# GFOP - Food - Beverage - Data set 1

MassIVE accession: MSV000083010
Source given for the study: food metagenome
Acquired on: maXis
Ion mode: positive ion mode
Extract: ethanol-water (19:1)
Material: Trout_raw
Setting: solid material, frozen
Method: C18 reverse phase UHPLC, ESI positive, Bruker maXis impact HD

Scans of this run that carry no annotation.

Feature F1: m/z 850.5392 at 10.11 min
{146.9816 9.5 | 184.0734 100.0 | 185.0760 5.3 | 645.4914 3.8 | 667.4712 22.7 | 668.4747 11.4 | 791.4651 15.8 | 792.4690 9.9 | 850.5371 21.8}

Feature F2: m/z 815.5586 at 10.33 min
{184.0735 100.0 | 185.0751 6.8 | 387.2894 4.9 | 671.5028 4.6 | 672.5045 3.1 | 673.5218 26.7 | 674.5245 11.0 | 815.5624 86.8}

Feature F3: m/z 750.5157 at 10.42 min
{184.0734 100.0 | 185.0767 4.6 | 337.2746 4.1 | 385.2762 3.3 | 607.5109 6.0 | 609.4899 43.3 | 610.4933 20.2 | 611.4970 4.1}

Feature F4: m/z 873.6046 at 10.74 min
{117.0906 1.4 | 157.1037 1.7 | 184.0737 30.9 | 185.0761 1.8 | 186.1246 1.5 | 389.2407 1.6 | 447.2924 2.3 | 505.3360 2.5 | 563.3869 1.2 | 571.5089 1.2 | 575.5031 6.7 | 599.5076 5.0 | 600.5079 2.2 | 621.4190 1.9 | 679.4672 1.7 | 693.4899 2.1 | 737.5437 1.8 | 795.5417 1.8 | 817.4826 1.7 | 870.6041 1.7 | 871.6055 1.2 | 873.6038 100.0}

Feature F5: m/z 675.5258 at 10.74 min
{184.0733 100.0 | 185.0780 4.8 | 282.2798 21.6 | 283.2821 3.2 | 335.2173 10.1 | 337.2750 3.4 | 383.3324 3.0 | 391.2462 8.1 | 672.4925 10.6 | 673.5002 13.3 | 675.5170 74.9}

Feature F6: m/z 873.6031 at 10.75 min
{157.1057 1.1 | 157.1220 1.5 | 175.1321 1.8 | 184.0737 23.6 | 185.0739 1.3 | 186.1237 1.1 | 389.2553 1.5 | 447.2931 1.7 | 505.3308 2.1 | 563.3843 1.9 | 575.5065 8.7 | 576.5114 2.0 | 599.5035 2.9 | 600.5109 1.8 | 621.4210 2.1 | 693.4960 1.1 | 737.5094 1.9 | 795.5497 1.7 | 817.4819 1.5 | 870.6122 1.3 | 871.6259 1.3 | 873.6037 100.0}

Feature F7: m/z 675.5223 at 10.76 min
{184.0732 100.0 | 185.0784 4.5 | 282.2791 25.0 | 283.2815 4.9 | 335.2202 4.7 | 337.2799 6.7 | 341.3053 3.2 | 391.2524 5.6 | 654.4836 4.2 | 672.4882 14.9 | 673.4992 12.8 | 675.5188 76.8}

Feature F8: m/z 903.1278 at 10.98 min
{117.0912 1.2 | 184.0810 1.0 | 290.0418 1.5 | 326.0634 2.4 | 389.2612 1.0 | 447.2943 1.4 | 505.3358 1.1 | 563.3763 2.0 | 601.5227 12.8 | 602.5240 4.6 | 621.4258 2.0 | 626.5270 1.0 | 679.4606 2.0 | 719.5062 1.6 | 720.5093 1.3 | 795.5511 1.3 | 820.5453 1.2 | 843.5034 1.2 | 900.5600 1.1 | 900.6370 1.0 | 901.6071 7.2 | 903.1268 100.0}

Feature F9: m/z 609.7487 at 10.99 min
{135.1160 2.8 | 280.2616 2.4 | 337.2735 2.5 | 389.2428 3.2 | 447.2957 4.6 | 467.3074 2.5 | 496.8253 2.4 | 505.3392 2.5 | 606.4302 3.2 | 606.4827 2.9 | 607.5012 5.0 | 609.7460 100.0}

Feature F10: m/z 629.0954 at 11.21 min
{114.0657 2.4 | 627.5023 2.6 | 629.0947 100.0}

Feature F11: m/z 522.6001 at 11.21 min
{184.0742 2.6 | 522.5989 100.0}

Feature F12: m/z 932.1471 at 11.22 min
{87.0444 1.2 | 117.0908 1.7 | 175.1319 1.1 | 186.1241 1.4 | 233.1755 1.2 | 273.1774 1.0 | 326.0632 1.6 | 389.2498 1.1 | 505.3362 1.2 | 563.3805 1.5 | 621.4252 1.8 | 622.4280 1.2 | 679.4658 1.7 | 680.4685 1.2 | 737.5074 1.3 | 738.5009 1.2 | 796.5412 1.1 | 853.5859 1.0 | 911.6339 1.0 | 929.6727 1.6 | 930.6218 22.5 | 932.1478 100.0}

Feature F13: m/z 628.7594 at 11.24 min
{319.2296 4.6 | 447.2953 2.4 | 448.2971 2.2 | 530.3721 3.7 | 585.5272 3.2 | 625.3109 3.7 | 625.3992 2.4 | 625.4907 2.5 | 626.3922 2.5 | 628.7611 100.0}

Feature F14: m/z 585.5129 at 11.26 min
{137.0459 100.0 | 138.0491 5.7 | 585.5142 31.7}

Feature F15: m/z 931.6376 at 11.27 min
{115.0740 1.2 | 117.0912 1.9 | 157.1216 1.6 | 200.1200 1.8 | 258.1662 1.3 | 417.2420 1.4 | 475.2884 2.4 | 563.3813 1.4 | 591.3715 1.4 | 592.3797 1.1 | 621.4207 1.6 | 625.5227 2.0 | 649.4183 2.2 | 707.4522 1.5 | 707.4906 1.2 | 708.4622 1.2 | 765.4949 1.2 | 823.5336 1.3 | 908.1212 1.6 | 928.1490 1.9 | 929.1490 1.4 | 931.6344 100.0}

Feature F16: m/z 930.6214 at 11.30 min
{87.0465 1.4 | 99.0818 1.1 | 101.0955 1.0 | 117.0901 1.2 | 200.1211 1.1 | 341.1974 1.0 | 417.2496 1.5 | 447.2906 1.5 | 475.2862 2.5 | 533.3322 2.0 | 591.3760 2.8 | 649.4135 3.1 | 707.4616 1.6 | 765.4977 1.6 | 823.5611 1.0 | 881.5988 1.0 | 907.6174 1.8 | 927.5735 0.9 | 928.1472 2.2 | 928.6583 1.6 | 930.6187 100.0}

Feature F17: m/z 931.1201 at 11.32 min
{87.0459 1.1 | 117.0899 1.4 | 157.1238 1.0 | 175.1325 1.3 | 200.1203 1.3 | 475.2888 1.5 | 533.3112 1.5 | 534.3350 1.2 | 591.3695 3.0 | 625.5201 1.4 | 649.4042 1.9 | 650.4151 1.3 | 707.4539 2.6 | 708.4674 1.2 | 765.5009 1.2 | 823.5401 2.1 | 881.5726 1.0 | 907.6112 1.2 | 908.1252 1.2 | 928.1413 1.2 | 928.6396 1.6 | 931.1220 100.0}

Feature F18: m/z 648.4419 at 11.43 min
{264.2615 1.9 | 438.2843 1.4 | 438.7942 1.9 | 447.2910 1.4 | 467.3071 1.4 | 621.4136 1.5 | 645.5124 3.5 | 646.5217 1.5 | 648.4423 100.0}

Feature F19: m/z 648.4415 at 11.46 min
{177.0736 2.3 | 467.8187 2.4 | 648.4429 100.0}

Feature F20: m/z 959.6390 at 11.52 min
{87.0453 1.6 | 117.0919 1.6 | 200.1278 2.4 | 235.1623 1.6 | 417.2516 1.7 | 533.3273 1.7 | 534.3394 1.6 | 591.3729 2.2 | 621.4102 2.2 | 649.4135 2.5 | 679.4650 2.1 | 707.4629 2.1 | 765.5021 3.0 | 795.5463 1.6 | 823.5456 2.7 | 824.5448 1.9 | 939.6263 3.0 | 957.1702 2.7 | 957.6662 2.6 | 959.6411 100.0}

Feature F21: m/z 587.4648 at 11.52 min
{133.9772 6.8 | 208.2052 8.6 | 359.2610 5.1 | 587.4678 100.0}

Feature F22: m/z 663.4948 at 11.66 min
{313.2763 6.8 | 351.2254 7.3 | 380.2434 7.1 | 407.2516 6.2 | 409.2670 5.4 | 496.3314 5.5 | 660.5301 16.7 | 661.5398 9.7 | 663.4960 100.0}

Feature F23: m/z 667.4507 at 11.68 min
{339.2888 10.0 | 340.3056 3.7 | 409.2654 3.6 | 664.5089 5.6 | 667.4536 100.0}

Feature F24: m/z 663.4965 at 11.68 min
{117.0921 27.4 | 157.1027 27.0 | 184.0757 36.8 | 339.2879 36.8 | 351.2255 29.0 | 380.2493 27.7 | 389.2519 42.0 | 409.2753 42.3 | 438.2868 35.5 | 447.2957 37.8 | 467.3142 25.4 | 467.8102 31.6 | 553.3685 27.0 | 660.5186 56.3 | 661.5374 42.3 | 663.4952 100.0}

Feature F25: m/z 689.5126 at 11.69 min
{184.0720 5.2 | 339.2932 7.4 | 340.2911 6.5 | 667.7882 6.5 | 686.4510 4.3 | 689.5140 100.0}

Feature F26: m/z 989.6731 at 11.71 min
{87.0443 2.7 | 649.4072 2.3 | 707.4592 2.4 | 823.5467 2.7 | 986.6910 2.3 | 987.2055 2.5 | 987.6719 2.3 | 989.6712 100.0}

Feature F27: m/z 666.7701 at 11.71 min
{175.1333 4.3 | 313.1967 6.1 | 339.2944 4.9 | 389.2507 4.7 | 438.2863 4.3 | 447.2893 5.4 | 487.3258 4.0 | 496.3269 6.1 | 497.3394 3.5 | 505.3401 6.1 | 563.3728 3.8 | 591.3795 5.1 | 651.4366 4.1 | 651.7673 8.5 | 652.1042 6.3 | 663.4866 3.8 | 663.5246 3.8 | 666.7715 100.0}

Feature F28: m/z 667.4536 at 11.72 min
{87.0457 1.1 | 233.1811 0.9 | 313.2018 0.9 | 351.2251 1.0 | 380.2478 1.5 | 389.2543 1.7 | 409.2596 0.9 | 438.2843 2.0 | 438.7910 0.8 | 447.2969 1.3 | 496.3334 1.5 | 505.3297 1.0 | 554.3694 1.3 | 563.3738 1.4 | 591.3755 0.8 | 601.4785 1.5 | 651.4380 2.4 | 651.7770 1.4 | 664.5016 1.3 | 665.5171 5.4 | 665.5842 1.1 | 667.4520 100.0}

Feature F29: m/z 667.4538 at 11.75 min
{157.1086 0.9 | 175.1324 1.2 | 380.2487 1.1 | 389.2500 1.1 | 409.2683 1.0 | 409.7753 0.7 | 417.2462 0.8 | 438.2908 1.1 | 447.2982 1.2 | 467.8061 0.8 | 496.3331 1.1 | 496.8371 0.7 | 505.3427 1.7 | 601.4808 1.7 | 602.4844 1.1 | 621.4331 0.9 | 651.4318 1.2 | 651.7742 1.6 | 652.1013 1.2 | 664.5665 1.1 | 665.5136 3.1 | 667.4541 100.0}

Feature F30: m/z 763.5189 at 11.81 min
{101.0715 100.0 | 102.0739 4.6 | 623.5048 28.2 | 624.5068 11.7}

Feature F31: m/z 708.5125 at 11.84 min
{439.2020 12.4 | 495.2673 72.8 | 496.2692 30.4 | 551.3299 100.0 | 552.3327 39.6 | 553.3418 6.0 | 607.3925 96.4 | 608.3953 47.3 | 609.3973 9.2 | 639.4871 4.2 | 663.4547 83.6 | 664.4598 47.7 | 665.4618 11.3 | 705.4639 5.7 | 705.5334 4.3 | 705.8006 3.7 | 706.5590 4.0 | 708.5115 7.4}

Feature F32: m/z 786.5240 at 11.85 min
{120.9673 6.2 | 123.0922 18.7 | 124.0871 100.0 | 125.0843 22.0 | 127.0874 4.2 | 164.0090 15.4 | 184.0743 8.6 | 495.2685 5.6 | 551.3304 7.0 | 607.3928 9.1 | 623.5059 8.5 | 645.4852 30.7 | 646.4899 13.6 | 647.4971 4.3 | 649.5228 24.9 | 650.5234 7.2 | 663.4597 6.9 | 664.4612 3.3 | 743.4634 18.3 | 744.4699 7.7}

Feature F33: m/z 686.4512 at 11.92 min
{417.2513 3.2 | 452.2850 2.5 | 510.3315 2.8 | 563.4668 2.5 | 615.4869 2.6 | 671.1200 8.5 | 671.4545 4.1 | 683.4449 3.6 | 683.5497 2.9 | 684.3724 2.5 | 684.4779 2.8 | 686.4495 100.0}

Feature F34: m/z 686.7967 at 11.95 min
{423.2636 1.7 | 447.2922 1.9 | 467.3114 2.4 | 481.2999 2.2 | 615.4927 12.3 | 616.4988 11.9 | 617.5038 2.9 | 670.7764 2.7 | 671.1204 2.0 | 683.4387 2.3 | 686.7982 100.0}

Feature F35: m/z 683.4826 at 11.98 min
{299.1954 4.4 | 380.2490 4.7 | 438.2808 4.7 | 438.7854 3.6 | 525.3398 3.9 | 615.4965 100.0 | 616.5015 40.7 | 617.5051 10.5 | 679.4598 3.8}

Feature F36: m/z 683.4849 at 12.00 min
{175.1379 3.2 | 331.2026 3.6 | 380.7396 3.5 | 389.2505 3.7 | 409.2660 4.7 | 438.2848 6.4 | 439.2899 3.8 | 447.2897 4.2 | 467.3004 3.3 | 496.3399 4.8 | 615.4968 100.0 | 616.4999 39.4 | 617.5027 7.4 | 621.4166 4.7 | 670.7821 6.0 | 671.4442 3.6 | 681.3964 4.3}

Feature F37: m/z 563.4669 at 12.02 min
{264.2361 7.2 | 264.2694 100.0 | 265.2688 7.5 | 282.2753 13.0 | 285.2448 6.6 | 560.4219 5.5 | 560.5203 60.9 | 561.3320 39.2 | 561.4004 16.4 | 561.5197 22.0 | 563.4663 57.8}

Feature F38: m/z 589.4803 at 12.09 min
{208.2052 100.0 | 226.2157 13.0 | 575.5066 10.9 | 587.5370 16.6 | 589.4875 38.5}

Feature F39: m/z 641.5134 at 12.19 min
{339.2925 7.7 | 639.3408 5.3 | 639.3934 4.5 | 641.5115 100.0}

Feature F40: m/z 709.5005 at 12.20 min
{640.5645 5.5 | 641.3998 3.1 | 641.5104 100.0 | 642.5175 44.6 | 643.5189 8.3 | 690.4647 3.6 | 705.8028 39.5 | 706.1374 50.1 | 706.4758 44.2 | 706.8150 24.0 | 707.1531 13.6 | 707.4806 7.9}

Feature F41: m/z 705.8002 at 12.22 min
{417.2420 2.9 | 533.3292 4.4 | 641.5133 36.9 | 642.5265 8.5 | 690.1251 4.1 | 690.7995 3.5 | 705.8000 100.0}

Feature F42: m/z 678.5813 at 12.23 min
{184.0730 6.1 | 615.4944 1.1 | 675.5292 3.6 | 676.5342 1.6 | 678.5819 100.0}

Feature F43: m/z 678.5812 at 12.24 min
{184.0713 6.7 | 675.5150 1.7 | 676.5361 1.2 | 678.5806 100.0}

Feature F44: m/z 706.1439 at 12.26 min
{641.5111 20.7 | 642.5173 6.2 | 690.4700 3.3 | 704.5545 5.1 | 706.1449 100.0}

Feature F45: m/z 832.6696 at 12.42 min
{184.0732 22.0 | 185.0762 2.2 | 830.5747 3.0 | 832.6658 100.0}

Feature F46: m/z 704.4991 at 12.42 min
{175.1310 50.0 | 438.2941 72.4 | 467.3127 61.9 | 487.8262 57.2 | 496.3251 100.0 | 621.4325 55.3 | 701.5410 67.1}

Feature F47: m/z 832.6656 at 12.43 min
{184.0736 18.2 | 185.0784 1.0 | 829.6104 0.7 | 830.5783 2.5 | 832.6644 100.0}

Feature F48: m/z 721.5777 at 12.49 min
{282.2717 3.1 | 351.2146 9.0 | 353.2289 48.3 | 354.2351 16.4 | 355.2352 3.5 | 359.2597 3.1 | 380.2520 3.3 | 423.2648 3.6 | 533.3394 4.0 | 655.5322 9.0 | 709.4709 4.1 | 709.8058 3.4 | 718.5475 10.4 | 719.5635 19.7 | 721.5760 100.0}

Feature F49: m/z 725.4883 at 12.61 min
{591.4914 24.2 | 592.4976 8.5 | 621.4091 4.9 | 685.4319 8.1 | 686.4429 5.0 | 722.4855 7.3 | 722.5779 6.4 | 725.4921 100.0}

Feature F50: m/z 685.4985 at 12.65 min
{90.9774 4.1 | 617.5131 100.0 | 618.5172 44.8 | 619.5126 12.3 | 683.4291 5.4}

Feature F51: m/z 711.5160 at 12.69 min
{90.9778 3.5 | 643.5281 100.0 | 644.5320 35.2 | 645.5374 7.2}

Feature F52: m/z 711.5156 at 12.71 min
{90.9760 5.6 | 643.5270 100.0 | 644.5314 46.8 | 645.5354 12.0}

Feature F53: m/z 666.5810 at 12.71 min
{666.4571 2.6 | 666.4968 4.1 | 666.5811 100.0 | 666.7681 5.4 | 666.9365 3.8}

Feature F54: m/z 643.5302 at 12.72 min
{109.1003 6.8 | 145.0980 4.8 | 243.2112 10.5 | 260.2364 100.0 | 261.2436 14.0 | 278.2451 28.0 | 279.2542 7.8 | 462.4292 13.9 | 626.5843 13.9 | 640.4047 15.1 | 640.9086 14.1 | 641.4224 8.3 | 641.9336 5.1 | 643.5289 61.3}

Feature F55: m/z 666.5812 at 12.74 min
{663.5585 3.5 | 666.5807 100.0}

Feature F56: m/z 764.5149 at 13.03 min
{95.0849 7.0 | 120.9680 7.8 | 164.0063 11.3 | 184.0745 10.8 | 313.2782 5.0 | 354.2779 5.6 | 385.2715 6.4 | 465.2373 7.5 | 599.5120 9.2 | 621.4908 19.0 | 622.4872 8.0 | 623.5032 100.0 | 624.5060 54.8 | 625.5118 24.0 | 719.4562 15.0 | 727.4651 10.3 | 745.1957 6.0 | 761.5890 9.0 | 762.2626 6.6 | 762.4935 14.6 | 762.7442 7.1 | 764.5208 24.5}

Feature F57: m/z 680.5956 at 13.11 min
{184.0724 54.8 | 185.0764 2.6 | 678.5048 4.2 | 680.5947 100.0}

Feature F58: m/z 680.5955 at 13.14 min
{184.0730 100.0 | 185.0759 6.1 | 678.5079 7.2 | 680.5959 88.5}

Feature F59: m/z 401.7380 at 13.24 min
{115.9646 9.9 | 116.9735 3.4 | 117.9572 5.1 | 136.9296 5.3 | 154.9417 13.6 | 172.9528 11.5 | 184.0768 5.2 | 190.9633 6.0 | 197.9833 6.1 | 198.9676 3.7 | 210.9660 4.0 | 227.0577 3.1 | 228.9770 13.6 | 247.9292 3.3 | 337.1998 3.1 | 361.2088 3.2 | 367.1945 100.0 | 368.1518 4.0 | 368.1966 23.3 | 369.2056 12.2 | 370.2121 5.1 | 385.2033 7.2}

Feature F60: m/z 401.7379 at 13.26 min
{115.9626 10.6 | 117.9596 7.4 | 133.9722 7.0 | 136.9325 10.3 | 154.9429 6.3 | 172.9520 5.9 | 184.0724 3.6 | 190.9608 7.4 | 210.9697 6.1 | 227.0583 4.4 | 228.9761 9.1 | 246.9077 3.5 | 246.9845 4.2 | 247.9317 5.2 | 267.0907 3.5 | 331.9587 4.0 | 341.1754 3.4 | 343.1971 4.0 | 367.1944 100.0 | 368.2007 17.2 | 369.2088 8.9 | 385.2070 6.2}
